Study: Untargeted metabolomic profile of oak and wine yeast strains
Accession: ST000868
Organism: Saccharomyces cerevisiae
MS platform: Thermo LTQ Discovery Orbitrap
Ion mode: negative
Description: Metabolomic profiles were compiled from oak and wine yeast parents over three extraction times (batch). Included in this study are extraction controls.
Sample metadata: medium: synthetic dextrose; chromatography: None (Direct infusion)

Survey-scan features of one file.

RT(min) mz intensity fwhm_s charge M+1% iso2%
0.37 699.633 4.4e4 3 - - -
0.38 655.368 4.4e5 4 3 90 -
0.38 655.609 3.0e5 4 - - -
0.38 157.064 1.5e5 12 - - -
0.38 198.905 1.1e5 10 - - -
0.38 163.872 8.6e4 3 - - -
0.38 72.834 4.4e4 4 - - -
0.38 211.060 3.8e4 12 - - -
0.38 87.310 3.2e4 11 - - -
0.39 220.887 1.0e5 11 - - -
0.39 163.944 1.0e5 3 - - -
0.39 163.912 9.6e4 5 - - -
0.39 160.950 6.9e4 12 - - -
0.39 163.914 6.5e4 3 - - -
0.39 236.056 4.9e4 24 - - -
0.39 72.856 4.5e4 3 - - -
0.39 72.851 4.2e4 5 - - -
0.39 163.931 3.7e4 4 - - -
0.39 139.017 2.4e4 3 - - -
0.39 655.319 2.8e5 5 - - -
0.39 163.881 9.5e4 7 - - -
0.39 163.887 8.9e4 3 - - -
0.39 72.830 7.2e4 3 - - -
0.39 72.816 6.7e4 13 - - -
0.39 72.837 6.4e4 4 - - -
0.39 72.835 6.1e4 4 - - -
0.39 679.529 5.3e4 4 - - -
0.39 163.920 4.3e4 4 - - -
0.39 292.827 3.1e4 6 - - -
0.40 163.810 1.2e5 9 - - -
0.40 655.014 9.6e4 2 - - -
0.41 72.806 6.4e4 13 - - -
0.41 163.826 5.7e4 7 - - -
0.41 320.844 2.4e4 4 - - -
0.42 655.074 5.0e5 3 - - -
0.42 485.893 4.3e4 4 - - -
0.43 654.772 3.1e5 3 - - -
0.43 679.545 5.0e4 5 - - -
0.43 72.739 2.2e4 2 - - -
0.43 163.752 8.9e4 9 - - -
0.43 163.733 8.0e4 4 - - -
0.43 72.768 6.4e4 7 - - -
0.43 72.772 5.9e4 13 - - -
0.43 72.760 5.6e4 4 - - -
0.43 163.662 4.7e4 3 - - -
0.44 654.923 3.9e5 2 - - -
0.44 163.700 9.1e4 2 - - -
0.44 163.672 8.3e4 3 - - -
0.44 163.748 7.6e4 9 - - -
0.44 163.740 6.7e4 8 - - -
0.44 72.751 6.3e4 3 - - -
0.44 163.708 5.6e4 2 - - -
0.44 72.762 4.5e4 7 - - -
0.44 72.753 4.4e4 2 - - -
0.44 72.731 3.3e4 4 - - -
0.45 654.886 2.5e5 4 - - -
0.45 326.594 2.2e5 3 - - -
0.45 654.800 2.1e5 2 - - -
0.45 59.050 1.7e5 11 - - -
0.45 654.822 1.7e5 5 - - -
0.45 654.538 1.5e5 2 - - -
0.45 163.667 1.0e5 3 - - -
0.45 163.767 7.2e4 9 - - -
0.45 163.704 7.0e4 6 - - -
0.45 72.741 6.9e4 3 - - -
0.45 654.364 5.6e4 3 - - -
0.45 654.288 5.1e4 2 - - -
0.45 72.771 4.9e4 5 - - -
0.45 72.753 4.8e4 5 - - -
0.45 72.759 4.2e4 4 - - -
0.45 654.263 3.8e4 4 - - -
0.45 163.653 3.2e4 5 - - -
0.46 163.728 8.6e4 3 - - -
0.46 163.717 7.4e4 5 - - -
0.46 72.775 7.1e4 5 - - -
0.46 72.770 7.0e4 9 - - -
0.46 679.514 4.8e4 5 - - -
0.46 180.989 3.6e4 13 - - -
0.47 326.612 1.3e5 3 - - -
0.47 163.760 9.1e4 6 - - -
0.47 72.793 6.5e4 11 - - -
0.47 72.811 5.7e4 7 - - -
0.47 655.217 3.7e5 4 - - -
0.47 655.355 3.1e5 6 - - -
0.47 655.424 2.7e5 3 - - -
0.47 326.620 1.4e5 4 - - -
0.47 72.801 6.6e4 13 - - -
0.47 163.897 5.2e4 4 - - -
0.48 163.796 9.8e4 4 - - -
0.48 72.782 7.1e4 9 - - -
0.48 72.803 6.6e4 9 - - -
0.48 72.780 6.2e4 6 - - -
0.49 655.191 3.9e5 5 - - -
0.49 655.503 2.6e5 5 - - -
0.49 655.552 2.0e5 3 - - -
0.49 655.785 9.0e4 4 - - -
0.49 163.822 8.4e4 12 - - -
0.49 195.685 6.8e4 7 - - -
0.49 485.892 3.9e4 4 - - -
0.49 72.843 3.5e4 6 - - -
0.50 163.785 1.0e5 7 - - -
0.50 72.812 7.4e4 3 - - -
0.50 163.855 6.2e4 4 - - -
0.50 72.818 4.9e4 4 - - -
0.50 171.139 4.0e4 8 - - -
0.50 366.108 3.3e4 3 - - -
0.51 655.124 3.8e5 2 - - -
0.51 163.790 1.1e5 6 - - -
0.51 163.697 6.3e4 7 - - -
0.51 163.712 4.6e4 9 - - -
0.51 785.780 4.5e4 8 - - -
0.51 293.180 3.8e4 5 - - -
0.51 72.776 5.6e4 15 - - -
0.51 163.862 4.6e4 3 - - -
0.51 119.035 2.9e4 5 - - -
0.52 326.580 2.1e5 2 - - -
0.52 163.806 7.1e4 10 - - -
0.52 72.827 4.2e4 8 - - -
0.53 655.293 2.8e5 8 - - -
0.53 163.874 5.0e4 7 - - -
0.53 163.664 2.6e4 5 - - -
0.54 655.463 4.8e5 3 - - -
0.54 655.653 2.3e5 3 - - -
0.54 655.575 1.7e5 5 - - -
0.54 163.865 1.1e5 4 - - -
0.54 163.887 1.0e5 3 - - -
0.54 655.805 8.9e4 1 - - -
0.54 163.882 5.7e4 9 - - -
0.54 72.849 5.3e4 2 - - -
0.54 72.847 5.3e4 9 - - -
0.54 72.858 3.7e4 4 - - -
0.54 115.077 3.4e4 5 - - -
0.55 163.892 6.2e4 8 - - -
0.55 326.590 2.1e5 6 - - -
0.55 73.030 4.6e4 6 - - -
0.55 72.761 4.4e4 6 - - -
0.55 654.469 4.2e4 5 - - -
0.55 124.041 2.1e4 5 - - -
0.56 163.818 1.1e5 6 - - -
0.57 655.528 2.9e5 5 - - -
0.57 655.442 2.7e5 4 - - -
0.57 655.596 1.1e5 3 - - -
0.57 163.877 7.1e4 7 - - -
0.57 91.040 3.9e4 13 - - -
0.58 655.175 2.8e5 3 - - -
0.58 654.681 9.7e4 8 - - -
0.58 72.798 8.7e4 5 - - -
0.58 163.731 6.9e4 7 - - -
0.58 163.722 6.4e4 12 - - -
0.58 72.749 3.4e4 5 - - -
0.59 654.981 2.9e5 8 - - -
0.59 163.781 1.0e5 7 - - -
0.59 163.741 6.3e4 3 - - -
0.59 72.790 6.1e4 17 - - -
0.59 72.753 3.7e4 4 - - -
0.59 326.554 5.3e4 3 - - -
0.60 655.404 3.6e5 4 - - -
0.60 163.736 7.3e4 15 - - -
0.60 72.798 6.7e4 14 - - -
0.60 72.792 6.0e4 4 - - -
0.60 163.712 3.7e4 9 - - -
0.61 654.948 4.9e5 3 - - -
0.61 163.745 1.1e5 3 - - -
0.61 163.725 1.1e5 4 - - -
0.61 72.782 7.0e4 8 - - -
0.61 72.769 6.9e4 5 - - -
0.61 485.897 5.4e4 5 - - -
0.61 72.799 5.1e4 4 - - -
0.62 655.021 5.1e5 3 - - -
0.62 326.607 1.2e5 3 - - -
0.62 163.775 8.6e4 6 - - -
0.62 163.763 7.4e4 16 - - -
0.62 72.787 6.4e4 7 - - -
0.62 321.162 3.7e4 7 - - -
0.63 326.583 2.0e5 7 - - -
0.63 163.768 8.4e4 11 - - -
0.63 163.841 7.0e4 8 - - -
0.63 163.708 5.7e4 2 - - -
0.64 654.708 1.8e5 4 - - -
0.64 163.794 8.9e4 5 - - -
0.64 163.702 6.5e4 4 - - -
0.64 72.776 6.1e4 5 - - -
0.64 72.763 5.5e4 7 - - -
0.64 163.693 4.3e4 8 - - -
0.64 163.752 8.8e4 3 - - -
0.64 163.810 6.3e4 5 - - -
0.64 72.812 5.8e4 14 - - -
0.64 72.785 5.8e4 6 - - -
0.65 655.386 5.4e5 3 - - -
0.65 655.512 1.7e5 4 - - -
0.65 163.835 9.8e4 10 - - -
0.65 163.827 7.7e4 10 - - -
0.65 163.883 5.4e4 4 - - -
0.66 655.807 2.3e5 1 - - -
0.66 655.950 1.4e5 4 - - -
0.66 655.636 1.1e5 3 - - -
0.66 163.887 8.6e4 4 - - -
0.67 163.789 8.3e4 8 - - -
0.67 72.802 6.9e4 7 - - -
0.67 699.692 4.1e4 6 - - -
